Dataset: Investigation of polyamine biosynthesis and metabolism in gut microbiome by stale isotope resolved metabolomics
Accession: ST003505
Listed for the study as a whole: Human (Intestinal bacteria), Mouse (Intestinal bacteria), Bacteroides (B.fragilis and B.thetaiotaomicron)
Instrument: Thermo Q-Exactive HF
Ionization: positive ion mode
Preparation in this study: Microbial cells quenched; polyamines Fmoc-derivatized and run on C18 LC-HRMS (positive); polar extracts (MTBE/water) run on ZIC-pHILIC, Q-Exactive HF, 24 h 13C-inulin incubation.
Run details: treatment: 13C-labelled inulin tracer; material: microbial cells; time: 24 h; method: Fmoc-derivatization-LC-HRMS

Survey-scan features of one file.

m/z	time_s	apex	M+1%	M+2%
211.1690	450	9.8e5	-	-
284.1277	450	8.2e5	23	26
272.2217	450	7.6e5	-	-
114.0915	450	2.9e6	-	-
395.1596	450	1.3e6	27	-
250.1774	450	5.2e5	-	-
89.0602	451	3.1e6	-	-
229.1988	451	1.6e6	-	-
193.1585	451	1.4e6	14	-
358.1293	452	6.5e5	-	-
130.1992	452	5.2e5	-	-
116.0528	453	1.7e6	-	-
175.1480	453	1.1e6	-	-
79.0548	453	1.7e6	-	-
273.2533	453	5.2e5	-	-
130.1549	453	9.2e5	-	-
130.1188	453	5.2e5	-	-
114.0915	454	3.0e6	-	-
337.1542	454	2.4e6	22	-
130.1541	454	1.5e6	-	-
130.1655	454	8.8e5	-	-
359.1354	454	5.4e5	22	-
78.0192	454	2.1e6	-	-
135.1167	455	1.1e6	-	-
181.1220	455	7.5e5	-	-
89.0602	455	3.0e6	-	-
101.0236	455	9.1e5	-	-
280.1621	455	7.0e5	-	-
194.0479	455	6.6e5	-	-
298.1070	455	5.0e5	-	-
416.1156	455	1.1e6	-	-
734.2024	455	5.9e5	-	-
120.0292	455	5.2e5	-	-
346.3310	456	7.5e5	33	-
315.1333	456	6.1e5	-	-
337.2004	456	6.0e5	-	-
136.0214	457	2.0e6	-	-
258.2789	457	1.0e6	-	-
97.1015	458	5.4e5	-	-
179.1032	458	1.1e6	-	-
180.0386	459	1.3e6	-	-
213.1100	459	1.1e6	-	-
380.0999	459	7.6e5	-	-
356.2918	459	5.8e5	-	-
387.1543	459	2.6e6	-	-
118.0652	459	1.2e6	-	-
552.6388	459	1.1e6	-	-
355.9360	459	6.2e5	-	-
139.0532	459	5.2e5	-	-
257.0996	459	1.8e6	-	-
152.0615	459	7.6e5	-	-
111.1170	459	7.5e5	-	-
85.1016	459	6.3e5	-	-
612.2048	459	5.9e5	-	-
179.3518	459	5.4e5	-	-
104.0497	460	2.9e6	-	-
391.2837	460	1.2e6	-	-
83.0860	460	5.7e5	-	-
447.3462	460	1.1e6	-	-
176.0615	460	1.1e6	-	-
103.0756	460	6.1e5	-	-
729.2473	460	1.5e6	-	-
79.0235	460	8.4e5	-	-
167.0852	460	8.1e5	-	-
195.0801	461	2.9e6	-	-
160.0238	461	1.5e6	-	-
611.2014	461	1.1e6	-	-
151.0531	461	7.0e5	-	-
295.1154	461	6.3e5	-	-
553.1407	461	8.1e5	-	-
165.0697	461	2.9e6	-	-
177.0700	461	1.8e6	-	-
180.1014	462	2.4e6	-	-
89.0272	462	7.2e5	-	-
730.2491	462	5.5e5	-	-
91.9869	462	1.9e6	-	-
102.0917	462	9.0e5	-	-
403.1764	462	8.5e5	-	-
179.3517	463	7.8e5	-	-
178.8214	463	6.8e5	-	-
468.2123	463	6.4e5	-	-
224.0626	463	5.8e5	-	-
482.2281	463	8.6e5	-	-
95.0859	463	6.8e5	-	-
121.0648	463	5.5e5	-	-
179.1510	464	1.3e6	-	-
171.1015	464	7.0e5	-	-
333.0746	464	5.1e5	-	-
130.1540	464	1.4e6	-	-
180.0820	464	8.1e5	-	-
588.1640	464	8.0e5	-	-
207.1225	464	1.3e6	-	-
355.2108	464	8.3e5	-	-
450.2380	464	6.5e5	-	-
104.0497	465	2.5e6	-	-
667.2267	465	6.2e5	-	-
235.1687	465	5.3e5	-	-
314.1287	465	7.5e5	-	-
443.1595	465	6.9e5	-	-
153.0909	465	6.0e5	-	-
209.0959	465	2.2e6	-	-
251.1848	465	5.1e5	-	-
98.0240	466	8.1e5	-	-
268.1328	466	1.4e6	-	-
133.1011	466	5.2e5	-	-
189.1120	466	5.0e5	-	-
130.1543	467	1.3e6	-	-
253.0856	467	8.8e5	-	-
733.1992	467	1.2e6	-	-
114.0915	468	2.6e6	-	-
179.0200	468	6.0e5	-	-
357.1801	468	1.4e6	23	-
199.1802	468	5.8e5	-	-
225.1958	468	5.6e5	-	-
114.0915	469	2.6e6	11	-
130.1540	469	1.5e6	-	-
334.1044	469	1.7e6	-	-
79.0548	469	1.5e6	-	-
447.1885	469	5.8e5	-	-
89.0602	469	2.7e6	-	-
102.1280	469	1.7e6	-	-
149.0448	469	7.4e5	-	-
501.2022	469	5.3e5	-	-
108.0527	470	1.1e6	-	-
427.2133	470	2.0e6	43	10
425.2065	470	1.6e6	-	-
409.1752	470	9.7e5	31	-
300.2894	470	9.7e5	19	-
494.2280	470	9.6e5	26	-
449.1952	470	8.1e5	41	-
109.1014	470	7.4e5	-	-
282.2788	470	6.8e5	-	-
130.1984	470	5.7e5	-	-
130.1549	471	1.7e6	-	-
214.0893	471	1.4e6	12	-
272.2944	471	2.4e6	18	-
79.0548	471	1.7e6	9	9
426.2098	471	5.2e5	-	-
435.1909	473	1.8e6	27	-
89.0602	474	2.7e6	-	-
300.2165	474	1.4e6	-	-
195.1378	474	2.1e6	15	-
172.1694	474	3.1e6	11	-
114.0915	474	3.1e6	-	-
272.1852	474	2.8e6	-	-
151.1480	474	5.3e5	-	-
81.0704	475	2.1e6	-	-
277.1406	475	5.2e5	-	-
130.1988	475	5.3e5	-	-
326.1381	476	1.2e6	29	-
172.1694	476	2.4e6	-	-
121.1013	476	7.5e5	-	-
179.1481	476	7.2e5	-	-
97.0651	476	6.1e5	-	-
348.1200	476	1.8e6	22	-
179.0766	477	3.1e6	22	-
257.1280	477	2.0e6	18	-
130.1631	477	1.3e6	-	-
240.1015	478	2.3e6	-	-
191.0852	478	5.0e5	-	-
130.1542	478	1.6e6	-	-
302.2685	478	6.0e5	-	-
180.0651	478	5.4e5	-	-
183.0842	478	1.4e6	-	-
137.0596	478	6.7e5	-	-
129.1022	478	6.4e5	-	-
360.1589	479	8.0e5	35	-
360.3467	479	7.1e5	17	-
479.1958	479	5.9e5	-	-
172.1161	479	5.2e5	-	-
262.0835	479	2.7e6	18	-
171.1126	479	2.3e6	-	-
119.0493	479	1.1e6	-	-
421.1752	479	9.1e5	27	-
224.1276	479	8.8e5	-	-
391.1896	479	3.1e6	21	18
173.1194	479	2.0e6	-	-
123.0441	479	1.8e6	-	-
426.1306	479	1.8e6	27	-
118.0652	479	1.2e6	-	-
149.0448	479	6.3e5	-	-
165.0910	479	5.4e5	-	-
241.1048	479	5.0e5	-	-
90.0554	480	2.8e6	-	-
226.0706	480	1.4e6	-	-
397.1753	480	1.0e6	39	-
147.0439	480	8.7e5	-	-
113.0963	480	6.9e5	-	-
121.0648	480	5.9e5	-	-
214.1222	480	2.0e6	19	-
419.1572	480	5.7e5	-	-
145.1334	480	5.5e5	-	-
295.2871	480	1.4e6	-	-
180.0980	480	6.5e5	-	-
373.3030	481	8.0e5	-	-
297.2843	481	5.2e5	-	-
114.0915	481	2.7e6	-	-
130.1991	481	5.6e5	-	-
116.0528	482	1.8e6	-	-
102.1280	482	1.6e6	-	-
130.1540	482	1.5e6	-	-
405.1876	482	8.2e5	-	-
217.1067	482	5.6e5	-	-
332.3153	482	1.8e6	24	-
136.0214	482	1.7e6	10	-
226.0198	482	9.3e5	-	-
209.0595	482	5.9e5	-	-
130.1546	483	1.3e6	-	-
448.0877	483	1.2e6	-	-
302.3049	483	1.0e6	25	20
130.1189	483	5.4e5	-	-
383.2059	483	5.1e5	-	-
315.1333	483	1.3e6	24	-
81.0704	483	2.1e6	-	-
91.0394	483	1.8e6	-	-
179.1509	483	5.2e5	-	-
89.0602	484	2.7e6	-	-
313.1259	484	2.3e6	18	-
350.0783	484	2.1e6	20	-
343.1647	484	7.5e5	20	-
441.2014	484	6.0e5	-	-
136.0214	485	1.8e6	-	-
130.1991	485	5.0e5	-	-
114.0915	485	3.0e6	-	-
357.1802	485	1.5e6	-	-
137.1323	485	1.0e6	-	-
392.1098	485	5.9e5	25	-
81.0704	486	2.0e6	-	-
83.0861	486	6.5e5	-	-
179.0788	486	5.6e5	13	-
256.2994	487	6.4e5	-	-
299.3052	487	6.0e5	25	-
130.1199	487	5.4e5	-	-
114.0915	487	2.8e6	-	-
495.1191	487	2.2e6	29	-
193.1010	487	1.8e6	17	-
89.0602	487	2.9e6	-	-
79.0548	487	1.8e6	-	-
102.1280	487	1.4e6	-	-
251.0692	488	1.7e6	9	6
114.0915	488	2.9e6	-	-
90.0554	488	2.4e6	-	-
118.0863	488	1.6e6	-	-
130.1544	488	1.4e6	-	-
80.0500	488	1.3e6	-	-
149.9773	489	6.9e5	-	-
130.1988	489	5.5e5	-	-
100.0760	489	1.5e6	-	-
130.1539	489	1.6e6	-	-
412.3204	489	1.3e6	29	-
114.0915	490	2.6e6	-	-
104.0498	490	2.4e6	-	-
88.1125	490	1.5e6	-	-
80.0501	490	1.3e6	-	-
344.3154	490	1.2e6	26	-
362.1356	491	1.9e6	21	2
296.1642	491	7.9e5	-	-
89.0602	491	2.9e6	-	-
385.2116	491	2.4e6	23	5
100.0760	491	1.8e6	7	-
136.0214	491	1.8e6	-	-
85.0653	491	8.7e5	-	-
162.0759	491	8.2e5	12	-
116.0528	491	1.8e6	2	-
130.1189	491	5.5e5	-	-
81.0704	492	2.1e6	-	-
131.1567	492	6.7e5	-	-
143.1066	492	5.4e5	-	-
104.0497	493	1.8e6	-	-
136.0214	493	1.8e6	-	-
101.0964	493	1.5e6	-	-
139.1116	493	1.6e6	-	-
102.1280	493	1.6e6	-	-
80.0500	493	1.4e6	-	-
130.1989	493	5.4e5	-	-
79.0548	495	1.6e6	-	-
102.1280	495	1.5e6	-	-
139.1116	495	1.6e6	-	-
213.0463	495	1.3e6	17	-
172.1693	495	7.4e5	17	-
114.0915	496	3.0e6	-	-
226.1223	496	1.4e6	17	-
88.0762	496	6.7e5	-	-
80.0500	497	1.5e6	-	-
130.1982	497	6.1e5	-	-
130.1183	497	5.5e5	-	-
275.2578	497	5.3e5	-	-
89.0602	498	3.0e6	-	-
130.1541	498	1.8e6	-	-
139.1116	498	1.5e6	-	-
116.0707	498	1.3e6	-	-
98.5124	498	5.2e5	-	-
443.1604	499	6.4e5	32	-
161.0959	499	5.4e5	-	-
81.0704	500	2.3e6	-	-
136.0214	500	1.8e6	-	-
330.3361	500	2.5e6	-	-
88.1125	500	1.5e6	-	-
130.1549	500	1.4e6	-	-
179.1063	500	6.6e5	-	-
130.1989	500	6.2e5	-	-
116.0528	501	1.8e6	-	-
113.0963	501	5.7e5	-	-
102.1280	502	1.7e6	-	-
88.0761	502	5.5e5	-	-
114.0915	502	2.9e6	-	-
177.0545	502	1.4e6	14	-
104.0498	503	2.3e6	-	-
294.1485	503	3.1e6	-	-
697.2510	503	1.4e6	-	-
376.0940	504	2.7e6	-	-
340.1447	504	1.4e6	-	-
179.0771	504	5.5e5	-	-
235.1177	504	8.2e5	-	-
217.1070	504	6.4e5	-	-
130.1189	504	6.2e5	-	-
135.1166	504	1.1e6	-	-
355.1646	504	8.9e5	26	-
142.0497	504	5.8e5	-	-
179.0936	504	5.1e5	-	-
89.0602	505	2.9e6	-	-
117.0741	505	2.2e6	-	-
351.1699	505	1.2e6	26	-
115.0585	505	5.4e5	-	-
369.1804	505	5.2e5	-	-
295.1520	505	7.0e5	-	-
698.2543	505	6.4e5	25	-
411.1909	505	6.3e5	-	-
100.0841	505	6.1e5	-	-
130.1986	505	6.1e5	-	-
377.0976	505	5.9e5	-	-
139.1116	506	1.6e6	-	-
185.1284	506	5.2e5	-	-
114.0915	507	3.1e6	-	-
383.2231	507	1.3e6	39	11
118.0652	507	1.3e6	-	-
381.2167	507	2.2e6	31	-
79.0548	508	1.9e6	-	-
85.0653	508	1.0e6	-	-
87.0809	508	8.2e5	-	-
121.1013	508	6.6e5	-	-
195.0802	508	6.9e5	-	-
415.2104	508	6.0e5	30	-
136.0214	509	1.8e6	-	-
139.1116	509	1.7e6	-	-
130.1541	509	1.8e6	-	-
80.0500	509	1.5e6	9	-
104.0497	509	1.9e6	-	-
130.1656	509	7.0e5	18	15
210.0628	509	5.0e5	-	-
101.0964	510	1.6e6	-	-
89.0601	510	2.6e6	-	-
159.0650	510	7.2e5	-	-
104.0708	510	5.5e5	-	-
209.0594	511	2.9e6	-	-
81.0704	511	2.2e6	-	-
242.2837	511	1.5e6	20	-
761.2305	511	1.3e6	-	-
130.1186	511	6.2e5	-	-
117.0376	511	5.6e5	-	-
196.0755	512	6.1e5	-	-
111.1170	512	5.3e5	-	-
187.1114	512	2.2e6	12	-
179.0959	512	6.2e5	-	-
105.0338	513	1.0e6	-	-
574.1635	513	9.5e5	-	-
179.0733	513	1.7e6	-	-
115.0334	514	1.9e6	-	-
573.6616	514	1.5e6	-	-
409.0868	514	1.3e6	-	-
300.0612	514	8.4e5	-	-
115.0321	514	8.1e5	-	-
102.0633	514	5.8e5	-	-
127.1118	514	9.9e5	-	-
91.9866	514	9.2e5	-	-
179.0714	514	8.9e5	-	-
115.1119	514	1.3e6	-	-
179.1479	514	1.2e6	-	-
89.0601	515	2.8e6	-	-
370.3130	515	1.0e6	-	-
179.0211	515	1.7e6	-	-
179.0959	516	1.8e6	-	-
177.0697	516	1.2e6	-	-
295.1153	516	8.5e5	-	-
92.5311	516	1.9e6	-	-
417.1923	516	1.6e6	-	-
176.0616	516	9.9e5	-	-
756.2745	516	1.5e6	50	-
143.1429	516	1.0e6	-	-
82.1380	516	6.8e5	-	-
212.1066	517	1.8e6	-	-
762.2325	517	7.8e5	-	-
338.1021	517	7.6e5	-	-
100.0396	517	7.2e5	-	-
194.0542	517	2.7e6	-	-
165.0697	517	2.0e6	-	-
574.1634	517	1.6e6	-	-
394.1160	517	1.5e6	-	-
437.2063	517	1.4e6	30	-
402.1735	517	1.1e6	-	-
